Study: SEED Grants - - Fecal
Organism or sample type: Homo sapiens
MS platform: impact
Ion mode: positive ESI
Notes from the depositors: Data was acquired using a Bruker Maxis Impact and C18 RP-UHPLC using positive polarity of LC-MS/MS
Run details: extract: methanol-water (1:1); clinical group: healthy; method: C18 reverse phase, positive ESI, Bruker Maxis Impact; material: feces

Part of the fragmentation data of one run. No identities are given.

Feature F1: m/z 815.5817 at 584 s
TALL: 815.581
SHORT: 175.136; 186.130; 389.263; 447.304; 505.345; 621.435; 679.476; 786.053; 786.557; 787.063; 787.567; 812.074; 812.570; 813.475; 813.572; 813.971; 814.026

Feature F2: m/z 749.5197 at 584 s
TALL: 749.523
MEDIUM: 747.435; 747.927
SHORT: 216.928; 226.958; 746.528; 746.615; 747.546; 747.837; 748.009

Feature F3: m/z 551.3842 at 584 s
TALL: 551.385
SHORT: 207.115; 211.140; 337.113; 338.119; 365.149; 548.410

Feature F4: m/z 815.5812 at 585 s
TALL: 815.582
SHORT: 117.093; 389.260; 447.303; 505.348; 563.393; 621.436; 786.565; 787.060; 813.486; 813.591; 813.978

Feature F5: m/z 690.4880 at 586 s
TALL: 690.492
SHORT: 90.980; 158.971; 216.927; 218.923; 226.958; 337.116; 352.903; 375.231; 552.546; 625.443; 687.495; 687.553; 688.472; 688.520

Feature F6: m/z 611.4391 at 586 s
TALL: 611.441
SHORT: 90.979; 135.007; 158.968; 200.959; 226.959; 322.877; 337.114; 344.821; 609.408; 609.462

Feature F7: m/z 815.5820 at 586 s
TALL: 815.582
SHORT: 117.094; 389.262; 447.304; 505.347; 563.387; 621.434; 679.475; 737.520

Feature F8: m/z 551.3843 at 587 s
TALL: 551.387
SHORT: 226.958; 240.937; 337.120; 338.119; 447.309; 548.373; 549.375; 549.720

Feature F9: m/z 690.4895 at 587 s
TALL: 690.492
SHORT: 157.126; 158.969; 216.927; 226.958; 267.130; 552.541; 639.787; 669.971; 687.483; 687.560; 688.542

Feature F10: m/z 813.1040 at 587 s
TALL: 117.095; 175.137; 186.129; 337.111; 389.261; 447.302; 505.347; 563.388; 621.435; 679.479; 737.521; 795.564
MEDIUM: 115.079; 157.110; 233.182; 313.205; 331.221; 448.310; 506.354; 564.398; 680.483; 738.519

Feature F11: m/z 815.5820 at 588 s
TALL: 815.582
SHORT: 117.094; 389.262; 447.303; 505.348; 563.392; 621.435; 679.474

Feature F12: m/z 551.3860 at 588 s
TALL: 551.385
SHORT: 158.972; 337.109; 338.117; 415.324; 505.347; 548.401; 549.392; 549.431

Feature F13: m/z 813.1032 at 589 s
TALL: 117.095; 175.138; 186.131; 337.115; 389.261; 447.305; 505.348; 563.391; 621.430; 679.478; 737.521; 795.559
MEDIUM: 157.109; 157.127; 233.182; 313.210; 448.309; 506.347; 564.394; 622.442; 680.482; 738.527

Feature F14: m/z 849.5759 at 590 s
TALL: 815.582; 816.084; 816.586
MEDIUM: 817.088
SHORT: 337.115; 814.569; 815.069; 815.451; 817.586

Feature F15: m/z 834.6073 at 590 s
TALL: 117.094; 175.139; 186.130; 389.261; 447.304; 505.348; 563.392; 679.478
MEDIUM: 157.109; 157.126; 215.155; 226.960; 233.181; 313.209; 331.219; 448.306; 506.352; 564.391; 621.436; 680.482; 737.523; 795.561

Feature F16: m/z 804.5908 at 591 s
TALL: 801.062; 801.562
MEDIUM: 117.094; 389.262; 447.306; 505.349; 563.388; 621.431; 800.560; 802.064
SHORT: 99.083; 157.111; 157.125; 175.138; 186.129; 226.957; 233.181; 331.218; 564.389; 679.475; 737.517; 795.560

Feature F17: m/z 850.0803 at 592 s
TALL: 815.582; 816.084
MEDIUM: 816.586; 817.086
SHORT: 337.113; 814.570; 815.075; 817.592; 818.095

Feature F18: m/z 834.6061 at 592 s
TALL: 117.094; 157.108; 175.138; 186.129; 389.264; 447.305; 505.347; 563.390; 621.435; 679.479; 737.519
MEDIUM: 157.127; 215.152; 226.958; 233.182; 244.172; 313.208; 331.220; 680.485; 795.569; 800.558; 801.570

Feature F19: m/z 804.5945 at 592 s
TALL: 801.061; 801.562
MEDIUM: 800.558; 802.064
SHORT: 115.078; 117.095; 175.139; 331.221; 389.262; 390.265; 447.303; 505.349; 563.394; 621.437; 622.438; 679.479; 737.521; 738.523; 795.563; 801.311; 802.562; 803.057

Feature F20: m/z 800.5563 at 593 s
TALL: 800.558
SHORT: 115.079; 117.094; 157.109; 157.124; 175.138; 226.959; 313.207; 365.147; 371.249; 389.262; 447.306; 505.346; 563.392; 621.434; 679.485; 680.487; 737.523; 777.559; 795.572; 797.570; 797.636

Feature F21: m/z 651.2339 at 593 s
TALL: 337.114
MEDIUM: 338.116; 649.491
SHORT: 226.961; 339.121; 562.461

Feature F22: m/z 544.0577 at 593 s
TALL: 261.154
MEDIUM: 337.115
SHORT: 135.006; 184.895; 205.086; 262.157; 389.261; 409.279; 447.311; 496.342; 506.362; 541.364; 541.732; 541.862

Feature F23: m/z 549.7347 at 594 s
TALL: 337.113
MEDIUM: 216.925; 233.083; 240.927; 261.151; 262.157; 338.116; 447.300; 546.436; 547.406; 547.445
SHORT: 90.977; 331.208; 389.265; 547.326

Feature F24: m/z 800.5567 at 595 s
TALL: 800.557
SHORT: 117.093; 157.126; 175.138; 186.128; 226.958; 331.221; 337.114; 389.259; 447.301; 485.374; 505.346; 563.386; 621.430; 679.472; 680.487; 737.515; 777.550; 778.047; 795.557; 797.561; 798.566

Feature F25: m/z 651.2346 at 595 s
TALL: 337.114
MEDIUM: 338.117; 649.492
SHORT: 407.261; 421.279; 562.460; 648.115

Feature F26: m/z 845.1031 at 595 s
TALL: 845.106
MEDIUM: 815.581; 816.082
SHORT: 226.960; 337.115; 447.308; 548.827; 621.433; 814.569; 815.086; 816.584; 817.080; 841.581; 841.662; 842.628; 843.102; 843.537; 843.591

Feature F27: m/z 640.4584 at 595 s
TALL: 640.460
SHORT: 90.978; 226.957; 308.914; 325.207; 326.213; 337.114; 338.118; 348.913; 390.865; 411.374; 430.859; 637.368; 637.468; 637.856; 637.956; 638.473

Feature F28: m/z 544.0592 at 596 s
TALL: 261.153
MEDIUM: 262.157; 337.113
SHORT: 90.980; 132.990; 226.958; 261.123; 541.361; 541.446; 542.472

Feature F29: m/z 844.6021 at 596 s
TALL: 844.603
SHORT: 117.091; 157.110; 157.127; 186.128; 389.264; 447.300; 505.350; 563.387; 621.432; 795.567; 815.582; 816.083; 816.581; 842.646

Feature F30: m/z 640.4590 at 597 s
TALL: 640.460
SHORT: 158.971; 226.962; 233.082; 322.876; 325.207; 337.114; 362.873; 365.146; 366.154; 411.373; 637.375; 637.453; 637.958; 638.471

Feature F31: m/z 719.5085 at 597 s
TALL: 719.512
SHORT: 164.924; 226.958; 232.914; 312.880; 337.114; 379.675; 398.891; 466.878; 490.827; 538.531; 641.953; 716.513; 717.010; 717.263; 717.405; 717.503; 717.762

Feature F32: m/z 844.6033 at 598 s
TALL: 844.602
SHORT: 117.095; 447.303; 505.348; 563.390; 621.433; 679.478; 737.526; 815.579; 816.082

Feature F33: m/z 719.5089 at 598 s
TALL: 719.511
SHORT: 158.971; 164.928; 226.959; 330.895; 337.118; 348.901; 376.904; 398.883; 466.880; 490.827; 534.862; 538.541; 716.495; 717.011; 717.259; 717.501; 717.762

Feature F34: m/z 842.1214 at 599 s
TALL: 226.959; 389.259; 447.302; 505.348; 563.390; 621.432; 679.477
MEDIUM: 117.095; 157.108; 175.140; 186.128; 233.183; 430.923; 506.349; 564.397; 680.482; 737.515; 738.524; 795.562; 796.565; 839.608; 840.584

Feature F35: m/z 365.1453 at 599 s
TALL: 365.146
MEDIUM: 90.979; 158.969
SHORT: 91.984; 161.027; 184.893; 226.958; 243.107

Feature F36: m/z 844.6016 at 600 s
TALL: 844.603
SHORT: 117.094; 447.303; 505.348; 563.389; 621.433; 679.478

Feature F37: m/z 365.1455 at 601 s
TALL: 365.147
MEDIUM: 90.979; 158.968
SHORT: 184.897; 226.958; 243.109; 363.260

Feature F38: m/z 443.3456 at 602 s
TALL: 443.344
SHORT: 315.103; 333.118; 389.179; 441.330

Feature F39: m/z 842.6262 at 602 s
TALL: 117.094; 175.138; 389.260; 447.303; 505.347; 563.389; 621.433; 679.475; 737.519; 795.561
MEDIUM: 157.108; 157.127; 186.130; 215.151; 331.217; 503.332; 506.350; 564.391; 622.436; 680.473; 738.523; 796.571

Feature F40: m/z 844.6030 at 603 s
TALL: 844.603
SHORT: 447.304; 505.347; 621.432; 679.476

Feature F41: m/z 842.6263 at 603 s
TALL: 117.093; 175.138; 186.130; 389.261; 447.303; 505.348; 563.391; 621.433; 679.476; 737.519; 795.563
MEDIUM: 99.082; 157.109; 157.126; 233.182; 331.217; 448.310; 564.395; 622.434; 680.480; 738.526; 796.565

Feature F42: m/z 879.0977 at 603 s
TALL: 844.604; 845.105
MEDIUM: 845.607; 846.106
SHORT: 843.598; 844.096; 846.610

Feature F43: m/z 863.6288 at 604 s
TALL: 117.094; 157.108; 175.138; 186.130; 389.260; 447.303; 505.346; 563.392; 621.437; 679.477; 795.563
MEDIUM: 99.084; 157.127; 215.153; 233.183; 244.173; 313.207; 331.218; 564.392; 737.520; 829.578; 830.084

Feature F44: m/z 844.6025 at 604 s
TALL: 844.603
SHORT: 447.303; 563.389; 621.431; 679.476

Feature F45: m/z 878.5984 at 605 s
TALL: 844.602; 845.104; 845.606
MEDIUM: 846.106
SHORT: 843.595; 844.100; 846.607

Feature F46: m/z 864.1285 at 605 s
TALL: 117.094; 157.108; 175.138; 186.130; 233.182; 389.263; 447.304; 505.347; 563.391; 621.430; 679.477; 737.516
MEDIUM: 157.126; 215.151; 313.206; 506.350; 622.435; 680.478; 738.527; 795.563; 829.577; 830.083

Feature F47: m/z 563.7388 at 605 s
TALL: 158.969; 226.958
MEDIUM: 90.980; 389.261; 447.306; 505.344
SHORT: 175.139; 331.219; 351.242; 380.255; 409.280; 429.343; 438.301; 467.824; 496.352; 560.540; 560.716; 561.051; 561.385; 561.415; 561.537; 561.718

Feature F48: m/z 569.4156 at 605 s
TALL: 158.969; 226.958
MEDIUM: 90.980
SHORT: 117.095; 273.176; 313.204; 331.217; 380.762; 389.262; 447.305; 505.345; 563.386; 566.401; 567.415

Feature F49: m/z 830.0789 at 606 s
TALL: 830.081
SHORT: 117.093; 157.127; 175.137; 216.931; 226.958; 233.179; 389.259; 420.895; 447.304; 505.346; 563.389; 621.435; 679.480; 737.517; 764.577; 795.568; 806.572; 807.083; 827.546; 827.598; 828.574

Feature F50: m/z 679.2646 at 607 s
TALL: 365.145
MEDIUM: 337.114; 366.148
SHORT: 226.959; 338.116; 365.072; 367.150; 643.450; 676.464; 677.349; 677.464

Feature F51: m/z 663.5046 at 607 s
TALL: 663.508
SHORT: 120.989; 128.035; 158.967; 216.932; 226.958; 334.244; 403.272; 421.216; 421.278; 422.283; 435.293; 558.466; 576.476; 577.478; 645.500; 646.501; 660.413; 660.491; 661.416; 661.472; 661.918

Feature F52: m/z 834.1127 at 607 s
TALL: 830.080; 830.581
MEDIUM: 831.083
SHORT: 117.095; 157.107; 175.138; 186.129; 226.958; 362.935; 389.262; 430.921; 447.306; 505.348; 563.394; 621.431; 679.478; 738.530; 795.567; 829.574; 831.582; 832.086; 832.595

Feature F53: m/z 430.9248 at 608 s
TALL: 90.979; 158.969; 165.096
MEDIUM: 163.117; 177.096; 191.113; 219.146; 226.959; 429.328; 429.386
SHORT: 135.083; 137.099; 149.101; 161.023; 166.099; 173.105; 173.136; 175.119; 205.128; 206.133; 428.353

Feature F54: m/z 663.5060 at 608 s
TALL: 663.507
SHORT: 128.036; 129.994; 158.969; 226.957; 334.243; 403.269; 412.378; 421.278; 422.277; 435.297; 576.473; 577.475; 645.493; 646.493; 660.098; 660.438; 660.496; 661.101; 661.413; 661.464; 661.924

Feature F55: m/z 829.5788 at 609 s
TALL: 829.578
SHORT: 216.927; 226.959; 352.901; 389.261; 420.894; 447.302; 505.353; 563.380; 621.413; 663.509; 679.479; 737.507; 758.548; 759.541; 795.558; 807.087; 826.089; 826.336; 826.558; 827.104; 827.592

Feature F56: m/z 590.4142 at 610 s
TALL: 590.414
SHORT: 142.944; 158.969; 305.181; 331.215; 389.261; 447.303; 570.737; 571.065; 571.400; 587.425; 587.487; 587.566; 588.443; 588.491; 588.564

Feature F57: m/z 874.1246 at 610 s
TALL: 874.125
SHORT: 389.260; 447.301; 563.392; 621.428; 679.471; 737.523; 844.601; 845.103; 845.603; 872.613

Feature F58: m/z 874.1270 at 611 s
TALL: 874.125
SHORT: 447.301; 505.345; 563.391; 621.426; 679.476; 844.602; 845.103; 845.607; 872.617

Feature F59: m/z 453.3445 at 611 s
TALL: 187.043
MEDIUM: 453.349
SHORT: 120.990; 184.891; 188.047

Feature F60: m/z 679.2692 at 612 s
TALL: 365.145
MEDIUM: 337.114; 366.149
SHORT: 158.968; 226.959; 338.117; 367.150; 676.489; 677.466; 677.503

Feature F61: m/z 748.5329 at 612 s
TALL: 748.532
SHORT: 157.129; 158.969; 164.922; 216.927; 226.960; 268.967; 685.493; 745.104; 745.164; 745.531; 745.590; 746.176; 746.524; 746.851

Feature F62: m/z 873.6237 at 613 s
TALL: 873.623
SHORT: 447.302; 563.389; 621.435; 679.475; 737.516

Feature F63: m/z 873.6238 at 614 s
TALL: 873.624
SHORT: 447.304; 505.346; 563.387; 621.433
